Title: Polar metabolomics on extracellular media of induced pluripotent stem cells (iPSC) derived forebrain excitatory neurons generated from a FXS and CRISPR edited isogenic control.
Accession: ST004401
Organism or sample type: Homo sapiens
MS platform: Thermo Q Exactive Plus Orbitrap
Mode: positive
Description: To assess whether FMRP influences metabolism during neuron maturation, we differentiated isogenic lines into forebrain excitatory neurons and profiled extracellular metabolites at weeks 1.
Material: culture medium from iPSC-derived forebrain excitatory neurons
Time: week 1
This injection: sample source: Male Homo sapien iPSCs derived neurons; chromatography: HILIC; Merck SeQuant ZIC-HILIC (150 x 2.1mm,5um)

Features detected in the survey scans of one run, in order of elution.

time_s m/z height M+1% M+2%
926 220.169 1.9e4 - -
926 162.091 1.8e4 - -
926 206.025 1.6e4 - -
927 203.107 2.0e4 - -
927 201.123 1.9e4 - -
929 94.046 3.6e4 - -
929 120.056 1.8e4 - -
929 192.175 1.7e4 - -
930 213.123 2.4e4 - -
930 185.128 1.9e4 - -
930 139.075 1.9e4 - -
930 181.122 1.8e4 - -
932 197.129 2.7e4 - -
932 200.201 2.7e4 - -
932 283.165 2.3e4 - -
933 140.972 2.4e4 - -
933 127.123 2.2e4 - -
933 138.103 2.0e4 - -
933 84.012 1.8e4 - -
933 84.064 1.7e4 - -
935 74.095 9.8e4 - -
936 121.101 2.2e4 - -
936 231.983 2.1e4 - -
936 149.082 1.9e4 - -
936 278.202 1.8e4 - -
936 184.170 1.8e4 - -
936 164.115 1.8e4 - -
938 398.265 2.4e4 - -
938 218.955 2.0e4 - -
938 196.133 2.0e4 - -
938 280.983 1.9e4 - -
938 140.070 1.8e4 - -
939 120.091 4.3e4 - -
939 180.138 2.9e4 - -
939 183.102 2.3e4 - -
939 223.169 2.0e4 - -
939 97.065 2.0e4 - -
939 194.154 1.8e4 - -
941 75.103 2.8e4 - -
941 146.154 2.3e4 - -
941 199.176 1.8e4 - -
942 83.061 2.6e5 - -
942 304.937 2.5e4 - -
942 148.087 2.2e4 - -
942 199.041 2.1e4 - -
942 203.107 2.0e4 - -
942 219.983 1.9e4 - -
943 238.144 1.9e4 - -
943 121.065 1.9e4 - -
943 147.068 1.7e4 - -
945 160.116 2.8e4 - -
945 115.055 2.2e4 - -
945 83.015 1.7e4 - -
946 238.943 2.5e4 - -
946 179.118 2.4e4 - -
946 251.200 2.4e4 - -
946 165.071 2.3e4 - -
946 230.175 1.7e4 - -
948 104.071 3.1e5 - -
948 118.082 6.7e4 - -
948 182.118 3.1e4 - -
948 181.122 2.6e4 - -
948 145.986 2.0e4 - -
948 163.123 1.9e4 - -
949 237.196 2.8e4 - -
949 291.068 2.3e4 - -
951 134.081 2.6e4 - -
951 241.216 2.5e4 - -
951 184.133 2.3e4 - -
951 153.066 2.1e4 - -
952 118.069 1.9e4 - -
952 220.170 1.9e4 - -
954 260.925 2.8e4 - -
954 213.148 1.9e4 - -
954 118.099 1.8e4 - -
954 121.084 1.6e4 - -
957 213.123 2.6e4 - -
957 223.119 2.2e4 - -
957 164.120 2.2e4 - -
957 251.070 2.0e4 - -
957 235.180 1.9e4 - -
957 188.107 1.9e4 - -
958 83.061 2.3e5 - -
958 127.123 2.4e4 - -
958 167.081 2.4e4 - -
958 137.107 2.3e4 - -
958 154.913 1.6e4 - -
959 197.153 1.8e4 - -
961 74.095 1.0e5 - -
961 139.075 1.9e4 - -
961 237.909 1.8e4 - -
961 198.124 1.8e4 - -
962 153.091 2.6e4 - -
962 373.322 2.4e4 - -
962 221.931 2.4e4 - -
962 130.933 2.3e4 - -
962 229.235 1.8e4 - -
962 130.032 1.7e4 - -
962 86.098 1.6e4 - -
964 141.091 2.4e4 - -
